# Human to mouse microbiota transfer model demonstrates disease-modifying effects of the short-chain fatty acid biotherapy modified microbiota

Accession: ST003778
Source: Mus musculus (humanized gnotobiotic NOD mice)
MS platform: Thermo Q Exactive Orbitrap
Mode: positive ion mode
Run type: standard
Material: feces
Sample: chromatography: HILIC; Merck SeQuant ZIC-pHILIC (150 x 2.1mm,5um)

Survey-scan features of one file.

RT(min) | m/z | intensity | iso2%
2.12 | 98.0714 | 1.3e6 | -
3.19 | 536.1665 | 4.2e6 | 33
3.19 | 445.1208 | 1.9e6 | -
3.22 | 462.1473 | 7.3e6 | 23
3.25 | 419.3161 | 2.2e6 | -
3.25 | 554.1764 | 1.6e6 | 37
3.27 | 480.1576 | 3.1e6 | -
3.27 | 391.2846 | 2.7e6 | -
3.30 | 404.1598 | 1.0e6 | -
3.33 | 391.1097 | 1.8e6 | -
3.33 | 366.3731 | 1.2e6 | -
3.35 | 407.1392 | 1.3e6 | -
3.36 | 481.1583 | 1.4e6 | -
3.36 | 463.1308 | 1.4e6 | -
3.36 | 360.3242 | 1.0e6 | -
3.38 | 390.1127 | 2.9e6 | -
3.38 | 379.2384 | 2.0e6 | -
3.38 | 244.1913 | 1.4e6 | -
3.39 | 371.1014 | 2.6e6 | 20
3.39 | 355.3686 | 2.1e6 | -
3.41 | 338.3420 | 5.7e7 | 3
3.41 | 336.3269 | 3.9e6 | -
3.41 | 299.2586 | 1.0e6 | -
3.42 | 389.1122 | 9.1e6 | -
3.42 | 406.1386 | 3.7e6 | -
3.42 | 226.1806 | 2.2e6 | -
3.42 | 430.2442 | 2.0e6 | -
3.42 | 352.3218 | 1.6e6 | -
3.42 | 321.3183 | 1.1e6 | -
3.42 | 299.0803 | 1.0e6 | -
3.44 | 325.2377 | 1.2e6 | -
3.45 | 310.3107 | 7.4e6 | -
3.47 | 320.3163 | 4.1e6 | -
3.48 | 359.2795 | 4.6e6 | -
3.50 | 585.2713 | 2.6e6 | -
3.50 | 284.2956 | 1.2e6 | -
3.52 | 303.2897 | 7.1e6 | -
3.53 | 279.1595 | 7.8e6 | -
3.53 | 297.0827 | 6.0e6 | -
3.53 | 275.2584 | 1.5e6 | -
3.53 | 354.3371 | 1.4e6 | -
3.53 | 279.2323 | 1.1e6 | -
3.53 | 304.2484 | 1.1e6 | -
3.55 | 332.1199 | 7.5e6 | 17
3.55 | 458.2354 | 2.8e6 | -
3.55 | 289.2739 | 2.4e6 | -
3.55 | 248.0593 | 1.8e6 | -
3.55 | 219.1748 | 1.1e6 | -
3.56 | 280.2638 | 6.8e6 | -
3.56 | 282.2795 | 6.5e6 | -
3.56 | 306.3005 | 2.8e6 | -
3.56 | 311.3140 | 1.5e6 | -
3.56 | 322.0781 | 1.3e6 | -
3.58 | 432.2385 | 5.2e7 | -
3.58 | 415.2119 | 2.6e7 | 5
3.58 | 315.0934 | 2.5e6 | -
3.59 | 327.0084 | 2.3e6 | -
3.61 | 223.0640 | 1.3e7 | -
3.61 | 329.0055 | 2.5e6 | -
3.61 | 225.0603 | 1.4e6 | -
3.61 | 256.2638 | 1.1e6 | -
3.62 | 119.0861 | 1.8e6 | -
3.64 | 434.2446 | 2.5e6 | -
3.64 | 292.2850 | 1.7e6 | -
3.64 | 173.0813 | 1.4e6 | -
3.64 | 368.2269 | 1.0e6 | -
3.65 | 308.1344 | 3.6e6 | -
3.68 | 263.1493 | 1.6e7 | -
3.68 | 247.2271 | 1.5e7 | -
3.68 | 264.2537 | 1.0e7 | -
3.68 | 280.1759 | 9.4e6 | -
3.68 | 149.0236 | 7.1e6 | -
3.68 | 308.2435 | 2.9e6 | -
3.68 | 278.2483 | 2.8e6 | -
3.68 | 404.2072 | 2.3e6 | -
3.68 | 224.0637 | 2.3e6 | -
3.68 | 308.2798 | 2.2e6 | -
3.68 | 288.2536 | 1.7e6 | -
3.70 | 191.1799 | 8.5e6 | -
3.70 | 177.0551 | 4.6e6 | -
3.70 | 291.2536 | 1.1e6 | -
3.70 | 249.1700 | 1.0e6 | -
3.72 | 223.0969 | 4.2e6 | -
3.72 | 304.1547 | 1.3e6 | -
3.73 | 244.2275 | 6.6e6 | -
3.73 | 248.2306 | 2.2e6 | -
3.73 | 236.1132 | 1.6e6 | -
3.75 | 209.1905 | 1.2e7 | -
3.75 | 276.2174 | 2.9e6 | -
3.75 | 291.2170 | 2.6e6 | -
3.75 | 249.2064 | 1.2e6 | -
3.76 | 153.1277 | 5.9e6 | -
3.76 | 135.1170 | 4.4e6 | -
3.76 | 151.1485 | 1.8e6 | -
3.76 | 109.1013 | 1.5e6 | -
3.76 | 192.1834 | 1.3e6 | -
3.78 | 255.1594 | 1.9e6 | -
3.79 | 269.0999 | 2.9e6 | -
3.79 | 272.1860 | 2.6e6 | -
3.81 | 233.1752 | 6.6e6 | -
3.81 | 387.1805 | 3.0e6 | -
3.81 | 239.1281 | 1.4e6 | -
3.81 | 256.2272 | 1.1e6 | -
3.81 | 121.1014 | 1.1e6 | -
3.82 | 250.2014 | 2.4e6 | -
3.82 | 200.2014 | 1.6e6 | -
3.82 | 211.1698 | 1.3e6 | -
3.82 | 163.0756 | 1.0e6 | -
3.84 | 158.1543 | 4.1e6 | -
3.84 | 302.1965 | 1.2e6 | -
3.84 | 183.0787 | 1.1e6 | -
3.85 | 229.1995 | 3.1e6 | -
3.85 | 218.0817 | 1.4e6 | -
3.88 | 151.1120 | 1.5e6 | -
3.88 | 267.1596 | 1.2e6 | -
3.88 | 193.1591 | 1.2e6 | -
3.88 | 300.1808 | 1.0e6 | -
3.90 | 228.1962 | 2.1e7 | -
3.90 | 464.2835 | 5.9e6 | -
3.90 | 522.2865 | 3.8e6 | -
3.90 | 214.1805 | 2.4e6 | -
3.90 | 234.0977 | 1.8e6 | -
3.90 | 188.1287 | 1.4e6 | -
3.91 | 316.2122 | 1.3e7 | -
3.91 | 500.3051 | 5.5e6 | -
3.91 | 93.0767 | 1.9e6 | -
3.91 | 207.1267 | 1.6e6 | -
3.91 | 175.0969 | 1.2e6 | -
3.91 | 309.2277 | 1.1e6 | -
3.93 | 482.2946 | 3.1e6 | -
3.93 | 287.1967 | 2.8e6 | -
3.93 | 207.1798 | 2.7e6 | -
3.93 | 172.1699 | 2.5e6 | -
3.93 | 207.1330 | 2.1e6 | -
3.95 | 517.3315 | 1.9e7 | 9
3.95 | 133.0861 | 9.1e6 | -
3.95 | 89.0596 | 4.4e6 | -
3.95 | 152.1001 | 2.0e6 | -
3.95 | 465.2864 | 2.0e6 | -
3.95 | 101.0961 | 1.5e6 | -
3.96 | 207.1595 | 4.1e8 | 1
3.96 | 544.2686 | 1.4e6 | -
3.96 | 130.0864 | 1.4e6 | -
3.98 | 224.1860 | 2.0e8 | 1
3.98 | 145.1225 | 6.4e6 | -
3.99 | 151.0967 | 2.6e7 | -
3.99 | 207.1927 | 3.0e6 | -
3.99 | 501.3088 | 1.9e6 | -
4.01 | 93.0765 | 3.6e6 | -
4.01 | 207.1858 | 1.8e6 | -
4.01 | 174.1128 | 1.2e6 | -
4.02 | 386.3262 | 1.5e6 | -
4.02 | 234.1340 | 1.1e6 | -
4.04 | 200.1649 | 2.7e6 | -
4.04 | 163.1330 | 2.5e6 | -
4.05 | 283.0967 | 1.0e7 | -
4.05 | 229.1421 | 2.6e6 | -
4.07 | 372.2721 | 1.6e7 | -
4.07 | 85.0289 | 1.2e7 | -
4.07 | 302.1603 | 1.4e6 | -
4.08 | 251.1855 | 4.8e6 | -
4.10 | 211.1331 | 1.9e6 | -
4.11 | 204.0872 | 1.1e7 | -
4.11 | 93.0767 | 5.2e6 | -
4.13 | 373.2367 | 2.6e6 | -
4.13 | 373.3776 | 1.3e6 | -
4.14 | 246.1699 | 1.4e6 | -
4.16 | 372.2614 | 1.3e7 | -
4.16 | 372.3494 | 1.0e7 | -
4.16 | 186.1492 | 2.0e6 | -
4.16 | 372.4866 | 1.8e6 | -
4.17 | 216.1962 | 1.5e6 | -
4.17 | 314.2182 | 1.5e6 | -
4.17 | 488.2792 | 1.4e6 | -
4.17 | 313.2380 | 1.2e6 | -
4.17 | 324.1290 | 1.2e6 | -
4.19 | 372.1224 | 2.8e6 | -
4.19 | 494.2868 | 1.7e6 | -
4.19 | 468.3520 | 1.2e6 | -
4.19 | 243.1834 | 1.1e6 | -
4.20 | 375.3193 | 6.0e6 | -
4.20 | 159.0655 | 4.5e6 | -
4.22 | 372.3888 | 7.3e6 | -
4.22 | 372.2465 | 7.0e6 | -
4.22 | 415.3039 | 1.2e6 | -
4.23 | 237.1697 | 1.2e6 | -
4.23 | 299.1391 | 1.0e6 | -
4.23 | 245.1948 | 1.0e6 | -
4.25 | 372.3109 | 1.7e9 | 3
4.25 | 93.0767 | 5.7e6 | -
4.25 | 394.2936 | 1.4e6 | -
4.25 | 216.1234 | 1.2e6 | -
4.25 | 270.1915 | 1.0e6 | -
4.26 | 226.1805 | 3.9e6 | -
4.26 | 169.1226 | 1.3e6 | -
4.26 | 531.3107 | 1.0e6 | -
4.28 | 450.3220 | 5.0e7 | 6
4.28 | 372.3603 | 1.3e7 | -
4.28 | 472.3043 | 1.0e7 | -
4.28 | 85.0260 | 7.7e6 | -
